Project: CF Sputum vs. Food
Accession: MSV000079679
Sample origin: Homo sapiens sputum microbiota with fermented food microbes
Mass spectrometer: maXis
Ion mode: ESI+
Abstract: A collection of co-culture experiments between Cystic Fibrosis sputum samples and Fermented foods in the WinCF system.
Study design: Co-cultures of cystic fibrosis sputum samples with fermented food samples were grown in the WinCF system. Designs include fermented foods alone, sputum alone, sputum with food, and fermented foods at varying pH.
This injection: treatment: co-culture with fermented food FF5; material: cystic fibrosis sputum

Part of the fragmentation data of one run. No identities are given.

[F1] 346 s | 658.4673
top (over 70%):
244.2649
mid (10 to 30%):
245.2720 / 437.1979
low (up to 10%):
134.9997 / 177.0469 / 242.1344 / 256.9605 / 263.1536 / 279.1117 / 286.0418 / 287.1557 / 289.2885 / 297.1307 / 420.2523 / 438.1862 / 484.1421 / 487.1296 / 492.3292 / 499.3404 / 521.0344 / 545.1655 / 620.8343

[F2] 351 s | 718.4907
top (over 70%):
304.2848
high (30 to 70%):
305.2903
mid (10 to 30%):
122.0811 / 184.0729 / 288.2931 / 289.2954 / 339.2593 / 437.1956
low (up to 10%):
109.0986 / 256.2537 / 262.8990 / 278.8628 / 291.9997 / 339.2309 / 339.2447 / 351.2570 / 358.1905 / 417.1125 / 492.3073 / 533.1877 / 603.6058 / 636.5192

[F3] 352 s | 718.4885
top (over 70%):
304.2866
mid (10 to 30%):
142.9524 / 288.2942 / 305.2886 / 339.2547 / 437.1904 / 577.5281
low (up to 10%):
122.0833 / 177.0575 / 223.9936 / 240.8803 / 246.1629 / 289.0588 / 303.2206 / 304.9286 / 329.2199 / 340.2569 / 415.3646 / 438.1884 / 472.2669 / 518.6100 / 546.1637

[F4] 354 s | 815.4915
top (over 70%):
419.2384
high (30 to 70%):
184.0736 / 437.1896
mid (10 to 30%):
232.1829 / 252.7305 / 280.8346 / 291.1553 / 303.2303 / 331.0111 / 340.1949 / 381.1224 / 419.1121 / 419.3400 / 420.2468 / 423.1795 / 471.2908 / 497.1441 / 508.8017 / 538.1193 / 557.1584 / 605.5458 / 633.2733

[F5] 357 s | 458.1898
top (over 70%):
337.2046
high (30 to 70%):
319.1914
mid (10 to 30%):
97.9661 / 107.0878 / 119.0843 / 121.0401 / 135.0770 / 136.9189 / 140.1406 / 157.0123 / 235.9755 / 320.1964 / 321.2118 / 338.2161 / 355.2161 / 401.0994 / 418.1685
low (up to 10%):
100.8777 / 175.1478 / 263.1231 / 285.1317 / 345.1665

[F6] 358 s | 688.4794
top (over 70%):
288.2900
high (30 to 70%):
289.2918
low (up to 10%):
49.0053 / 106.0822 / 120.0797 / 172.0233 / 272.2536 / 286.2909 / 291.2971 / 293.1695 / 303.2267 / 309.1817 / 310.2802 / 341.3033 / 385.0133 / 407.1493 / 435.1544 / 437.1970 / 445.1589 / 471.2913 / 484.8689 / 673.2433

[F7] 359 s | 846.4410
top (over 70%):
119.0842 / 415.2123 / 437.1981
high (30 to 70%):
416.2145
mid (10 to 30%):
120.0895 / 147.0638 / 156.0421 / 177.1102 / 183.8825 / 184.0749 / 281.1344 / 282.1330 / 295.1771 / 432.2447 / 433.2399 / 542.2259 / 565.1086 / 651.2059 / 661.6155 / 662.6130 / 700.7134 / 843.8770

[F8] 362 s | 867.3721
top (over 70%):
453.1683
high (30 to 70%):
454.1732
mid (10 to 30%):
455.1710
low (up to 10%):
168.0680 / 225.1020 / 244.0968 / 423.2045 / 437.1936 / 438.2005 / 439.1971 / 452.9649 / 458.1622 / 459.4140 / 520.7723 / 565.1172 / 603.5582 / 606.5442 / 618.9351 / 622.0793 / 668.3275 / 755.2563 / 779.2732

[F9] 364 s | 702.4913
top (over 70%):
288.2891
high (30 to 70%):
286.2761
mid (10 to 30%):
268.2635 / 289.2945 / 437.1962
low (up to 10%):
142.8715 / 199.1668 / 210.0532 / 264.2736 / 269.2648 / 270.2889 / 281.1310 / 287.2782 / 289.3323 / 290.3002 / 293.8707 / 304.2862 / 326.1430 / 341.0385 / 479.3383 / 567.1827 / 658.9854

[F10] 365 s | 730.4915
top (over 70%):
316.2858 / 316.3199
high (30 to 70%):
298.2714 / 304.2837 / 317.2882 / 437.1906
mid (10 to 30%):
119.0855 / 184.0741 / 191.1831 / 199.1630 / 265.2527 / 279.0020 / 280.2318 / 299.2579 / 317.1275 / 318.2958 / 318.6763 / 320.1755 / 415.2195 / 453.1659 / 454.1931 / 570.9478

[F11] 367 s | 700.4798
top (over 70%):
268.2625 / 286.2732
high (30 to 70%):
288.2885
mid (10 to 30%):
269.2662 / 287.2782 / 289.2912 / 415.2101 / 437.1949 / 438.1945
low (up to 10%):
221.1084 / 241.9367 / 270.2680 / 287.1190 / 289.3497 / 300.8604 / 340.3163 / 350.9927 / 357.1381 / 364.2581 / 439.1917 / 439.2443 / 606.2021

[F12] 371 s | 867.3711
top (over 70%):
453.1683
mid (10 to 30%):
454.1705 / 455.1678
low (up to 10%):
437.1909 / 456.1684

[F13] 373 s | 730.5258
top (over 70%):
316.3227
mid (10 to 30%):
300.2889 / 317.3264 / 318.2997 / 437.1961
low (up to 10%):
88.0767 / 119.0887 / 135.0807 / 184.0763 / 225.2152 / 248.2509 / 283.2787 / 301.2329 / 313.3204 / 314.3307 / 316.3809 / 319.3041 / 340.3017 / 415.2272 / 439.2010 / 454.1923 / 489.7486

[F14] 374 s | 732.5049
top (over 70%):
316.3215
high (30 to 70%):
317.3239 / 318.2990
mid (10 to 30%):
319.3056 / 437.1931
low (up to 10%):
88.9200 / 119.0856 / 123.1243 / 135.0759 / 182.8922 / 232.1497 / 270.1421 / 282.2732 / 300.2906 / 310.2345 / 316.2504 / 317.3804 / 319.1132 / 411.9725 / 415.2169 / 438.1973 / 633.9791

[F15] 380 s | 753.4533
top (over 70%):
437.1933
mid (10 to 30%):
103.1199 / 104.1054 / 336.2187 / 339.2489 / 361.2718 / 436.3734 / 438.1965 / 512.2235 / 549.2610 / 603.5364
low (up to 10%):
109.0964 / 171.0987 / 215.1396 / 316.3171 / 338.1992 / 339.3115 / 360.0282 / 384.3965 / 437.2591 / 506.9510 / 578.7206

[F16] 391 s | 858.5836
top (over 70%):
542.3240
high (30 to 70%):
543.3253
mid (10 to 30%):
104.1064 / 184.0745 / 266.8690 / 275.1578 / 337.2797 / 339.2523 / 353.1713 / 359.2565 / 430.3116 / 431.2936 / 483.2565 / 484.2449 / 542.1072 / 544.3213 / 561.5034 / 601.5182 / 613.5219 / 617.3041 / 676.6307 / 739.5079

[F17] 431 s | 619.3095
top (over 70%):
321.2405
high (30 to 70%):
322.2448 / 619.3107
mid (10 to 30%):
319.2219
low (up to 10%):
109.0758 / 114.9364 / 147.0793 / 177.1078 / 184.0743 / 277.0865 / 279.8031 / 293.2083 / 296.2715 / 307.1717 / 317.2042 / 320.2236 / 320.2542 / 323.2446 / 342.3214 / 349.2713 / 603.6841 / 617.3270

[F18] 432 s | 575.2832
top (over 70%):
575.2828
mid (10 to 30%):
127.1129 / 149.0238 / 156.9820 / 166.0863 / 187.0986 / 271.1913 / 277.0858 / 277.1735 / 279.1596 / 281.2038 / 293.2061 / 299.2514 / 307.1917 / 317.2097 / 321.2404 / 455.3338
low (up to 10%):
189.1571 / 259.0674 / 292.3048 / 319.2296 / 320.2284

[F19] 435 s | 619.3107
top (over 70%):
321.2402 / 619.3110
mid (10 to 30%):
319.2219 / 322.2422 / 343.2160
low (up to 10%):
104.1036 / 155.0979 / 189.0430 / 223.0934 / 267.2718 / 276.2999 / 297.1861 / 299.0566 / 317.2332 / 318.2128 / 325.9931 / 327.1857 / 341.3088 / 342.3130 / 342.7779 / 351.2516 / 617.3240

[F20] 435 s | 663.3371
top (over 70%):
663.3381
mid (10 to 30%):
264.2679 / 365.2730 / 393.2521
low (up to 10%):
79.0560 / 80.0524 / 102.0712 / 124.9910 / 213.1186 / 278.3290 / 293.2175 / 299.2320 / 341.3184 / 344.2209 / 365.1354 / 365.2302 / 366.2887 / 368.2780 / 461.3973 / 503.4809 / 520.5115 / 630.6261

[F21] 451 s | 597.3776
top (over 70%):
319.2251 / 595.3794
high (30 to 70%):
301.1408 / 320.2275
mid (10 to 30%):
149.0223 / 321.2363
low (up to 10%):
91.0395 / 96.0844 / 155.1448 / 171.0679 / 177.1714 / 184.0724 / 205.0834 / 219.0735 / 264.2675 / 279.1605 / 302.1402 / 317.1185 / 317.8930 / 318.2103 / 445.7967 / 595.4487

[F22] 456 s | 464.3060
top (over 70%):
294.3172 / 464.3075
mid (10 to 30%):
156.0771 / 184.0706 / 264.3191 / 266.2812 / 294.8088 / 295.3191 / 312.3289 / 337.1610 / 377.1917 / 448.3188
low (up to 10%):
95.0467 / 107.0857 / 110.0725 / 121.0663 / 133.0873 / 162.9964 / 164.9334 / 166.1329 / 199.0955 / 417.0232

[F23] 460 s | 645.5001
top (over 70%):
345.2367
mid (10 to 30%):
343.2206 / 346.2446 / 347.2184 / 347.2568 / 349.2653
low (up to 10%):
109.1045 / 133.0823 / 139.0269 / 163.0797 / 175.0946 / 177.1143 / 206.1588 / 249.1497 / 253.2674 / 283.2598 / 303.2677 / 321.2377 / 323.2508 / 330.1790 / 341.2155 / 349.2303

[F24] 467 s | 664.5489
top (over 70%):
321.2400 / 366.2980
mid (10 to 30%):
264.2709 / 322.2439 / 365.2296 / 367.3011
low (up to 10%):
184.0751 / 187.9975 / 250.1807 / 250.2279 / 299.2523 / 319.2257 / 350.2372 / 363.2531 / 363.2907 / 364.1529 / 365.1436 / 365.1738 / 367.2457 / 368.2950 / 369.2612 / 444.3542

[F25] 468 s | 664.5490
top (over 70%):
366.2979
high (30 to 70%):
321.2424 / 367.2992
mid (10 to 30%):
264.2675 / 322.2478
low (up to 10%):
184.0717 / 265.2727 / 279.1520 / 295.0037 / 343.2220 / 344.2271 / 350.2623 / 363.2931 / 364.2675 / 365.2325 / 365.2658 / 366.7057 / 367.1093 / 367.1991 / 368.2184 / 503.3024 / 521.5065

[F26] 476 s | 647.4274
top (over 70%):
321.2385 / 350.2665
high (30 to 70%):
184.0738 / 304.2609 / 347.2547 / 349.1753 / 349.2326 / 349.2670 / 351.2666
mid (10 to 30%):
124.9994 / 264.2678 / 305.2639 / 322.2394 / 346.2372 / 348.2552 / 352.2702
low (up to 10%):
185.0727 / 321.3108 / 335.7542 / 345.2444 / 347.2225 / 350.1776

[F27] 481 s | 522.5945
top (over 70%):
522.5963
mid (10 to 30%):
89.0622 / 184.0704 / 264.2685 / 270.2796 / 290.7162 / 327.2021 / 425.3971
low (up to 10%):
104.1071 / 129.1401 / 148.0784 / 149.0961 / 167.1304 / 173.1064 / 217.1322 / 265.1332 / 265.2794 / 266.1116 / 278.1640 / 317.2931 / 345.0691 / 417.2022

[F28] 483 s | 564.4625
top (over 70%):
564.4609
high (30 to 70%):
184.0710 / 270.2765
mid (10 to 30%):
104.1074 / 105.0322 / 124.9990 / 193.1228 / 207.1447 / 258.2810 / 264.2701 / 267.1539 / 271.2773 / 298.2792 / 321.2014 / 327.2997 / 328.1309 / 349.1732 / 364.2421 / 374.2264 / 382.2590 / 561.5485 / 562.4149

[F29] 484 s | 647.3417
top (over 70%):
647.3416
mid (10 to 30%):
184.0767 / 264.2674 / 265.2863 / 270.3159 / 313.2696 / 347.2543 / 349.2349
low (up to 10%):
137.1307 / 166.0945 / 246.8371 / 252.2727 / 291.2768 / 319.1062 / 319.2660 / 348.2570 / 349.2740 / 350.2729 / 351.2728 / 377.2712 / 527.3973 / 546.5448

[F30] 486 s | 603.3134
top (over 70%):
603.3173
mid (10 to 30%):
117.1076 / 133.0845 / 140.0630 / 213.1678 / 225.0660 / 270.2811 / 280.1324 / 281.1115 / 301.1397 / 305.2389 / 307.2157 / 314.0769 / 322.2352 / 347.2711
low (up to 10%):
123.1134 / 247.0902 / 256.2380 / 278.8663 / 297.1173 / 309.2377 / 315.2263

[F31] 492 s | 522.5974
top (over 70%):
522.5981
mid (10 to 30%):
184.0709 / 270.2778 / 277.1778
low (up to 10%):
104.1035 / 121.0640 / 124.0812 / 128.0786 / 153.1284 / 161.9726 / 197.0796 / 223.1612 / 233.1534 / 236.1677 / 252.2788 / 264.2705 / 270.3129 / 284.1625 / 295.1842 / 321.2329 / 328.0233 / 442.3529

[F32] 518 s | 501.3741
top (over 70%):
501.3733
mid (10 to 30%):
184.0701
low (up to 10%):
86.0991 / 89.1056 / 93.0705 / 100.1103 / 130.1316 / 147.0404 / 165.0863 / 166.0634 / 173.0596 / 202.9237 / 264.2633 / 266.2710 / 288.2310 / 319.2113 / 336.4104 / 415.3650 / 443.1556 / 450.2642 / 454.9159 / 499.7975

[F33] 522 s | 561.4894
top (over 70%):
270.2796
high (30 to 70%):
121.0638
mid (10 to 30%):
102.0869 / 103.0431 / 105.0695 / 125.0961 / 143.1090 / 166.1299 / 175.1446 / 179.1460 / 180.1775 / 219.1744 / 221.1177 / 230.7550 / 263.2347 / 265.1424 / 271.2837 / 343.2846 / 375.2960 / 441.2825 / 508.3853 / 546.4479

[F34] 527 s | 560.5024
top (over 70%):
560.5040
mid (10 to 30%):
120.9680 / 130.1637 / 184.0717 / 194.1135 / 219.1707 / 238.0536 / 265.1441 / 265.1797 / 270.2777 / 279.2018 / 290.1517 / 298.3134 / 335.1618 / 398.2106 / 427.2788 / 542.4911 / 557.4032 / 558.4796
low (up to 10%):
219.2090 / 433.2534 / 558.5911

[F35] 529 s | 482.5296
top (over 70%):
482.5305
high (30 to 70%):
464.5088 / 480.5550
mid (10 to 30%):
95.0467 / 102.0931 / 111.1072 / 118.0840 / 123.1199 / 132.1053 / 145.0827 / 169.0433 / 178.1224 / 185.1600 / 189.0892 / 202.0358 / 247.1151 / 254.2849 / 258.2495 / 258.2819 / 282.3109 / 451.4225 / 480.5125

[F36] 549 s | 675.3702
top (over 70%):
675.3690
mid (10 to 30%):
88.0354 / 95.0872 / 140.0681 / 184.0757 / 264.2673 / 321.2359 / 321.2680 / 354.2205
low (up to 10%):
103.0532 / 123.1131 / 136.0895 / 255.1692 / 293.1938 / 358.2273 / 368.3430 / 375.1228 / 375.2806 / 382.3646 / 389.2715 / 391.2821 / 673.6412

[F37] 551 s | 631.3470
top (over 70%):
631.3439
mid (10 to 30%):
184.0730 / 264.1578 / 264.2740 / 298.3350 / 347.2379 / 348.2981 / 468.3960 / 558.1496 / 584.5515 / 628.5458
low (up to 10%):
166.0792 / 208.1191 / 231.0911 / 339.3160 / 349.3004 / 377.2985 / 393.3425 / 596.5845 / 628.5060 / 629.2986 / 629.5529

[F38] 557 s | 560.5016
top (over 70%):
560.5011
mid (10 to 30%):
184.0698
low (up to 10%):
56.0271 / 135.0784 / 156.1468 / 173.1307 / 176.0777 / 197.1915 / 221.1380 / 250.2217 / 251.1249 / 251.1596 / 266.2879 / 294.1814 / 357.7282 / 422.3051 / 425.3498 / 426.8064 / 457.9790 / 488.3815 / 513.4086 / 539.3520

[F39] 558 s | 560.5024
top (over 70%):
560.5020
mid (10 to 30%):
153.0671 / 202.1716 / 362.2881 / 422.7341 / 557.3749
low (up to 10%):
112.0859 / 114.1281 / 123.0781 / 194.0941 / 277.1719 / 279.0722 / 279.1818 / 290.2634 / 293.2037 / 306.9907 / 314.1615 / 336.2508 / 410.1995 / 484.1865 / 530.8315 / 558.4783

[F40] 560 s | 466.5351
top (over 70%):
466.5358
mid (10 to 30%):
254.2910 / 464.3048
low (up to 10%):
99.0452 / 107.0836 / 111.0759 / 124.0893 / 130.0752 / 138.0517 / 164.0640 / 199.0183 / 215.1021 / 215.2566 / 217.1916 / 221.1940 / 266.9271 / 298.3451 / 307.2274 / 313.2740 / 322.9884 / 341.3033 / 461.1192

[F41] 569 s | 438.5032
top (over 70%):
438.5044
mid (10 to 30%):
123.1193 / 145.1027 / 184.0716 / 206.1136 / 214.2583 / 254.2815 / 326.3055
low (up to 10%):
98.0959 / 104.1075 / 117.0710 / 124.0835 / 135.1153 / 149.0968 / 171.1172 / 186.2246 / 187.0067 / 191.0542 / 240.2298 / 277.1064 / 282.3425 / 383.1394

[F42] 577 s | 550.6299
top (over 70%):
550.6277
mid (10 to 30%):
124.0194 / 126.0644 / 177.0934 / 249.0658 / 258.2881 / 264.2616 / 270.2761 / 275.0949 / 411.3883 / 529.3121 / 534.5522
low (up to 10%):
86.1011 / 167.0926 / 171.0783 / 196.0570 / 203.1902 / 311.2975 / 366.3135 / 376.3961 / 397.1798 / 465.2178

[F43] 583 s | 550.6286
top (over 70%):
550.6261
high (30 to 70%):
270.3246
mid (10 to 30%):
115.1110 / 123.1197 / 165.0914 / 167.0896 / 231.2144 / 248.0123 / 249.1154 / 253.8153 / 266.1737 / 270.2862 / 282.2752 / 282.3100 / 298.3136 / 309.2754 / 311.2942 / 341.3834 / 411.3811 / 431.2355 / 461.6692 / 492.5470

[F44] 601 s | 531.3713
top (over 70%):
361.1914
high (30 to 70%):
528.5471
mid (10 to 30%):
109.1028 / 132.0984 / 133.0597 / 133.0873 / 160.1236 / 205.1558 / 257.1933 / 270.2827 / 283.2551 / 313.1368 / 359.1995 / 376.2718 / 417.2596 / 459.3708 / 473.3431 / 485.4072 / 487.3779 / 529.4335 / 529.5007 / 529.5509

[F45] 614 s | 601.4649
top (over 70%):
601.4613
mid (10 to 30%):
599.4142 / 599.5270
low (up to 10%):
83.0862 / 95.0832 / 118.0860 / 121.0639 / 128.8942 / 165.1181 / 179.0733 / 194.1242 / 213.0136 / 221.2351 / 261.0905 / 321.2398 / 459.7281 / 480.4983 / 502.5121 / 510.4258 / 550.6505 / 585.4301 / 599.5730

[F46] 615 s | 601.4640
top (over 70%):
601.4642
mid (10 to 30%):
124.0859 / 598.6217 / 599.6287
low (up to 10%):
123.0910 / 123.1110 / 135.1128 / 155.0654 / 158.0925 / 214.9823 / 235.1301 / 236.2287 / 263.2502 / 264.2800 / 270.1484 / 302.2198 / 320.3036 / 375.2134 / 431.2770 / 480.5120 / 509.3530 / 557.4865

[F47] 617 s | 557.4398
top (over 70%):
557.4384
mid (10 to 30%):
112.1237 / 124.0844 / 271.2819 / 284.2696 / 311.2937 / 554.5557 / 555.5485
low (up to 10%):
106.0862 / 132.1030 / 153.0891 / 190.1622 / 267.9998 / 270.2812 / 273.1463 / 282.3290 / 288.2921 / 322.7454 / 353.1221 / 436.4613 / 445.3684 / 472.3834

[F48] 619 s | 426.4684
top (over 70%):
426.4661
high (30 to 70%):
324.3231
mid (10 to 30%):
82.0639 / 98.9799 / 123.1178 / 130.1568 / 142.0863 / 158.1601 / 172.1015 / 181.1303 / 198.2243 / 207.0736 / 244.2610 / 249.2665 / 255.0555 / 282.2757 / 299.0975 / 318.1800 / 325.3340 / 408.4536 / 424.4194 / 424.4822

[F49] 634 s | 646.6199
top (over 70%):
264.2691
mid (10 to 30%):
252.2706 / 265.2733 / 282.2784 / 284.2823 / 347.1778 / 630.6247 / 644.6062 / 646.6271
low (up to 10%):
107.0865 / 135.0623 / 207.1226 / 251.2606 / 253.2717 / 262.2543 / 262.3232 / 264.3178 / 275.1743 / 280.2698 / 291.1167 / 292.2902 / 643.5998

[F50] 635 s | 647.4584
top (over 70%):
264.2686
mid (10 to 30%):
252.2731 / 262.2528 / 282.2768 / 647.4615
low (up to 10%):
101.0675 / 124.0859 / 211.0892 / 265.2729 / 267.2880 / 279.2318 / 279.2949 / 283.2822 / 292.3178 / 424.2231 / 614.6189 / 628.6149 / 632.6360 / 643.5303 / 644.5292 / 644.6020 / 645.5445

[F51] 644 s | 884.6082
top (over 70%):
884.6053
mid (10 to 30%):
133.0875 / 184.0746 / 227.1975 / 263.2025
low (up to 10%):
139.1494 / 155.1375 / 208.0000 / 228.1994 / 245.1570 / 277.2192 / 283.7843 / 319.1776 / 403.2645 / 472.1121 / 473.1319 / 576.5104 / 590.5024 / 627.5566 / 702.6393 / 745.6723 / 881.5133

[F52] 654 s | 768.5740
top (over 70%):
184.0728
mid (10 to 30%):
124.0863 / 146.9785 / 164.0088 / 185.0739 / 564.5477 / 625.5173 / 627.5370 / 629.5502 / 709.5262 / 710.5146 / 766.5261
low (up to 10%):
102.0750 / 109.1359 / 264.2651 / 472.3442 / 477.0038 / 503.4039 / 515.4050 / 628.5438 / 631.5658 / 723.4921

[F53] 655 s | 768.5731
top (over 70%):
184.0731
mid (10 to 30%):
164.0065 / 183.2091 / 627.5295 / 629.5499 / 630.5533 / 766.5151 / 768.5766
low (up to 10%):
146.9823 / 165.1118 / 207.9923 / 226.0446 / 237.0967 / 264.2702 / 265.1724 / 341.2940 / 363.2751 / 507.0178 / 563.5615 / 709.5055 / 711.5349 / 766.6313

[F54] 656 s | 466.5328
top (over 70%):
466.5334
low (up to 10%):
86.0973 / 88.0757 / 129.9549 / 139.0741 / 175.1501 / 190.0990 / 204.1631 / 214.2513 / 214.2717 / 226.2721 / 240.2656 / 242.2432 / 242.2834 / 243.8229 / 254.2824 / 255.2457 / 270.2823 / 462.0027 / 464.2785 / 464.3599 / 464.4273

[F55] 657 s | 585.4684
top (over 70%):
585.4758
mid (10 to 30%):
86.1009 / 87.0442 / 95.0640 / 112.0457 / 120.0817 / 124.0868 / 133.1009 / 167.0923 / 201.1663 / 252.2787 / 253.1161 / 265.2682 / 283.2599 / 298.2555 / 298.3111 / 323.1310 / 417.3597 / 494.5279 / 565.5412 / 582.5905 / 583.5745

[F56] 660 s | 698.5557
top (over 70%):
337.2741 / 339.2873
high (30 to 70%):
184.0703 / 364.2607 / 695.6160 / 695.6550
mid (10 to 30%):
97.1002 / 109.0983 / 125.0707 / 193.1590 / 245.1876 / 263.2402 / 275.1935 / 279.2657 / 325.2743 / 338.2772 / 349.2108 / 376.2600 / 559.5037 / 561.5240 / 694.6307 / 696.7365

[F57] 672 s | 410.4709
top (over 70%):
410.4733
high (30 to 70%):
184.0726
mid (10 to 30%):
86.0972 / 102.0729 / 118.0816 / 130.1633 / 132.1019 / 133.0755 / 144.0786 / 149.0201 / 175.1531 / 177.1683 / 213.1208 / 236.1339 / 240.1400 / 253.1855 / 263.1920 / 264.2740 / 297.1337 / 359.3006 / 362.2380 / 408.3580

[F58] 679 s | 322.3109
top (over 70%):
322.3094
mid (10 to 30%):
83.0808 / 95.0874 / 97.0517 / 99.0986 / 110.0579 / 124.0746 / 124.0924 / 133.1171 / 137.0934 / 146.0997 / 151.1498 / 152.0799 / 152.1044 / 179.0788 / 190.0279 / 196.0819 / 205.0960 / 210.0880 / 233.1867 / 308.2421 / 320.3075

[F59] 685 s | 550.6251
top (over 70%):
550.6271
mid (10 to 30%):
264.2660 / 282.2775
low (up to 10%):
111.0775 / 124.1185 / 126.0963 / 127.1105 / 133.0999 / 184.0762 / 226.2515 / 252.2664 / 265.2733 / 270.2798 / 282.3190 / 297.2269 / 298.3714 / 313.1833 / 350.3026 / 350.3770 / 530.5007 / 534.5607 / 547.0027

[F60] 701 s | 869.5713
top (over 70%):
207.1231
high (30 to 70%):
208.1278
mid (10 to 30%):
150.0639 / 162.1039 / 177.0624 / 184.0719 / 190.1097 / 204.1572 / 206.0926 / 206.1309 / 207.0760 / 208.1081 / 209.1064 / 209.1496 / 210.0817 / 210.1185 / 859.4696
low (up to 10%):
166.0954 / 202.1335 / 203.1162 / 483.3456 / 867.7155
